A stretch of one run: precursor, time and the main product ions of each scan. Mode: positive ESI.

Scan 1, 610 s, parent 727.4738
727.4720 / 100, 148.9967 / 36, 603.5330 / 33, 725.5092 / 27, 599.5024 / 24, 600.5035 / 14, 601.5181 / 14, 577.5179 / 13, 604.5391 / 9, 724.5005 / 7

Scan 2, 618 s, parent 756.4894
756.4906 / 100, 184.0718 / 15, 629.5493 / 9, 575.5030 / 5, 630.5581 / 5, 733.9987 / 5, 733.4721 / 3, 183.0431 / 3, 753.5342 / 3

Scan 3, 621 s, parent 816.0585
816.0616 / 100, 814.5482 / 11, 337.1048 / 6, 447.2914 / 3, 157.1001 / 2, 631.5740 / 2, 338.1040 / 2, 691.5624 / 2, 679.4609 / 2, 148.9989 / 2

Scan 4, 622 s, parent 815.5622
815.5610 / 100, 337.1049 / 3, 184.0717 / 3, 631.5614 / 3, 691.5570 / 2, 175.1342 / 2, 505.3297 / 2, 447.2997 / 2, 679.4525 / 2

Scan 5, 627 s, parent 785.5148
785.5129 / 100, 184.0717 / 10, 762.5093 / 5, 417.2397 / 3, 645.5825 / 3, 649.4117 / 2

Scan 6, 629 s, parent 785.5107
785.5141 / 100, 184.0724 / 12, 645.5833 / 4, 762.5146 / 3, 533.3328 / 2, 763.0115 / 2, 417.2441 / 2

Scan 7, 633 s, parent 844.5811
844.5800 / 100, 184.0724 / 14, 117.0900 / 3, 505.3392 / 2

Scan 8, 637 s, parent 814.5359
814.5350 / 100, 203.1266 / 3, 148.9956 / 3, 792.0372 / 3, 793.0281 / 3, 631.5622 / 2, 591.3694 / 2, 533.3299 / 2, 685.6016 / 2, 707.4532 / 2

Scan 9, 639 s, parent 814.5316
814.5335 / 100, 791.5389 / 4, 792.0372 / 3, 475.2902 / 3, 691.5699 / 3, 148.9962 / 2, 533.3282 / 2, 649.4161 / 2, 157.1235 / 2, 812.0328 / 2

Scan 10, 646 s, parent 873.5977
873.6036 / 100, 505.3369 / 5, 871.5707 / 5, 593.2740 / 3, 186.1274 / 3, 737.5052 / 3, 215.1491 / 3, 745.4908 / 2, 871.4890 / 2

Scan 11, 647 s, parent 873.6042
873.6011 / 100, 871.5828 / 4, 190.9052 / 3, 679.4630 / 3, 680.4611 / 2, 592.2770 / 2, 593.2749 / 2

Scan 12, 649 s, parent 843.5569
843.5541 / 100, 475.2884 / 4, 184.0755 / 3, 533.3339 / 3, 821.5490 / 2, 649.4108 / 2, 821.0618 / 2, 841.5820 / 2, 820.5666 / 2, 270.9024 / 2

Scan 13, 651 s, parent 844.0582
844.0535 / 100, 184.0728 / 7, 591.3777 / 5, 229.1348 / 3, 200.1380 / 3, 475.2861 / 3

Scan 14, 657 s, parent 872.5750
872.5765 / 100, 200.1222 / 3, 475.2920 / 2, 591.3631 / 2, 707.4644 / 2, 765.4849 / 2, 359.2085 / 2, 417.2360 / 2, 534.3300 / 2, 823.5368 / 1

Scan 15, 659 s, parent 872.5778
872.5787 / 100, 707.4583 / 4, 475.2854 / 3, 533.3222 / 3, 99.0798 / 3, 870.0879 / 2, 417.2471 / 2, 591.3785 / 2, 650.4214 / 2, 145.0828 / 1

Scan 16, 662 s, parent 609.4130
609.4112 / 100, 282.3122 / 10, 310.3127 / 6, 588.3788 / 5

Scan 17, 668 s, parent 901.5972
901.5977 / 100, 533.3353 / 4, 707.4625 / 3, 417.2438 / 3, 200.1185 / 2, 649.4112 / 2, 475.2873 / 2, 899.6169 / 2, 765.4969 / 2, 591.3853 / 2

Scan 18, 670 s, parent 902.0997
902.1002 / 100, 533.3322 / 3, 591.3754 / 2, 899.6402 / 2, 87.0445 / 2, 475.2918 / 2, 707.4589 / 2, 649.4087 / 1, 765.4980 / 1, 417.2526 / 1

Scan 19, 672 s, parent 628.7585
628.7585 / 100, 505.3370 / 5, 447.2964 / 5

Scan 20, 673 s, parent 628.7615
628.7586 / 100, 625.6400 / 5, 313.1874 / 5, 447.3083 / 4

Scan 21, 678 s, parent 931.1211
931.1201 / 100, 765.4900 / 4, 591.3734 / 3, 533.3254 / 3, 649.4061 / 3, 928.1408 / 3, 881.5831 / 3, 475.2871 / 2, 417.2397 / 2, 928.6487 / 2

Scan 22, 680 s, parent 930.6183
930.6185 / 100, 475.2917 / 3, 707.4467 / 3, 928.6437 / 3, 649.4020 / 3, 591.3720 / 2, 765.5037 / 2, 881.5697 / 2, 708.4558 / 2, 200.1195 / 2

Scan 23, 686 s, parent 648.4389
648.4406 / 100, 337.1019 / 12, 409.2663 / 3

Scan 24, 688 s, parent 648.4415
648.4399 / 100, 337.0961 / 6, 496.3285 / 3, 467.3094 / 3, 313.1978 / 3

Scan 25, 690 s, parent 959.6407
959.6408 / 100, 765.5010 / 4, 957.1525 / 4, 707.4554 / 3, 99.0815 / 3, 649.4121 / 3, 533.3290 / 3, 229.1434 / 3, 117.0878 / 3, 475.2805 / 2

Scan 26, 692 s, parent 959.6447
959.6372 / 100, 765.5044 / 4, 591.3738 / 3, 649.4054 / 3, 707.4572 / 3, 258.1607 / 3, 200.1240 / 2, 115.0765 / 2, 939.6375 / 2, 650.3935 / 2

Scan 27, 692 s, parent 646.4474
632.0947 / 100, 337.0993 / 73, 475.2871 / 72, 632.4193 / 69, 380.7506 / 61, 632.7557 / 61, 452.2854 / 55

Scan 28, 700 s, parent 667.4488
667.4462 / 100, 651.4324 / 7, 651.7853 / 6, 652.1031 / 5

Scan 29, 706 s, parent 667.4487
667.4490 / 100, 651.4326 / 4, 505.3316 / 2, 651.7668 / 2, 652.0989 / 2, 649.4172 / 2, 409.2688 / 2, 533.3297 / 2, 394.2328 / 1, 665.5479 / 1

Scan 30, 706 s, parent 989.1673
989.1651 / 100, 533.3170 / 3, 649.3937 / 3, 591.3822 / 3

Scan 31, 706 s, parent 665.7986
651.4308 / 100, 591.3728 / 73, 651.7723 / 72, 652.4347 / 64, 380.2449 / 63, 481.3092 / 46, 652.1268 / 45, 417.2445 / 43, 438.2837 / 42, 621.4213 / 36

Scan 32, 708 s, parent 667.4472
667.4512 / 100, 505.3338 / 2, 651.7771 / 2, 447.2920 / 2, 475.2882 / 2, 452.2907 / 1, 465.2218 / 1, 496.3264 / 1, 438.7847 / 1

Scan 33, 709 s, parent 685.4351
685.4370 / 100, 684.4518 / 1

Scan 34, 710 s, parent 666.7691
666.7692 / 100, 551.3248 / 29, 495.2677 / 29, 607.3907 / 18, 496.2743 / 15, 552.3316 / 13, 497.2642 / 9, 608.4009 / 9, 439.2133 / 7, 409.2609 / 7

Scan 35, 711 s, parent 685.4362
685.4359 / 100

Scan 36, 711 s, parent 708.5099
607.3914 / 100, 663.4553 / 97, 551.3282 / 81, 495.2657 / 77, 664.4591 / 49, 608.3920 / 47, 552.3342 / 41, 496.2701 / 21, 665.4600 / 12, 439.1987 / 12

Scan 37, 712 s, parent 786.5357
124.0857 / 100, 125.0832 / 45, 607.3880 / 12, 551.3279 / 12, 663.4570 / 9, 664.4617 / 7, 127.0875 / 6, 608.3921 / 6, 126.0775 / 5, 784.2103 / 5

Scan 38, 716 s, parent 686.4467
686.4495 / 100, 671.1190 / 7, 683.4562 / 3, 671.4555 / 3, 670.7882 / 3

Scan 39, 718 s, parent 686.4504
686.4510 / 100, 671.1174 / 5, 670.7773 / 5, 559.5164 / 5, 671.4410 / 3

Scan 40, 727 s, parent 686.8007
686.7991 / 100, 380.2491 / 3, 683.3848 / 3, 563.3714 / 3, 351.2193 / 3

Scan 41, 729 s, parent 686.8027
686.8007 / 100, 117.0908 / 3, 496.8418 / 3

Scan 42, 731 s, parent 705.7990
705.8002 / 100, 452.2830 / 6, 690.1247 / 6, 690.4594 / 6, 690.8083 / 5, 703.6432 / 5, 687.1368 / 4

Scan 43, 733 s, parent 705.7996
705.7975 / 100, 577.5179 / 10, 690.1273 / 5, 423.2641 / 5, 690.4670 / 5, 481.3084 / 4, 690.4214 / 4, 686.7979 / 4, 690.7888 / 4

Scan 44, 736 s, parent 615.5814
615.5807 / 100, 612.4067 / 3

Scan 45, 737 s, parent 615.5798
615.5823 / 100, 615.4427 / 5

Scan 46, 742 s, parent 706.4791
706.4827 / 100, 690.8109 / 4, 577.5255 / 4

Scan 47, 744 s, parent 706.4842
706.1478 / 100, 706.4810 / 89, 706.8201 / 62, 705.8013 / 30, 705.4590 / 20, 705.7106 / 5, 706.2240 / 4, 706.3155 / 3

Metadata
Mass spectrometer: maXis
Study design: Global FoodOmics survey of metabolites in many fruits and vegetables, extracted with ethanol. Each run is a different food item, with no experimental treatment groups, plus blanks and a standard mix.
Sample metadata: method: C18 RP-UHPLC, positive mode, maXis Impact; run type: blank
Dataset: GFOP - Food - Plate12 fruit vegetable
